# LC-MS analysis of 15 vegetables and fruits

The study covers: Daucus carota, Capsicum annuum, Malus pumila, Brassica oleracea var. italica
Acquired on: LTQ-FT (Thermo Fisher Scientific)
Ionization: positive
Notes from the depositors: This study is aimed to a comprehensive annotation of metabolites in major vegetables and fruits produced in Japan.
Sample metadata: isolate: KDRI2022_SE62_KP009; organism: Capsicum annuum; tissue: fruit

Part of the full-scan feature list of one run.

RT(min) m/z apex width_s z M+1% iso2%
90.59 496.339 1.4e6 48 1 27 5
94.90 668.421 1.9e5 23 1 40 9
95.18 353.268 1.9e5 23 1 22 2
100.04 649.559 3.7e5 22 1 53 15
100.04 355.284 1.7e5 27 1 22 -
100.45 610.185 2.5e5 94 1 57 42
101.41 618.427 2.1e5 26 - - -
101.41 619.434 2.0e5 16 1 31 -
101.79 599.410 2.4e5 22 1 54 -
101.79 617.420 1.9e5 22 - - -
102.75 666.604 3.6e5 129 1 51 20
102.88 618.427 2.0e5 15 1 63 16
103.36 617.420 5.2e5 22 1 60 22
103.36 599.410 5.1e5 24 1 51 -
104.45 601.425 1.0e6 16 1 43 10
104.45 600.417 2.7e5 23 - - -
104.45 583.415 2.5e5 16 1 42 -
104.87 864.269 5.3e5 25 1 80 70
104.87 850.253 5.2e5 24 1 80 68
104.92 282.279 2.4e5 16 1 17 -
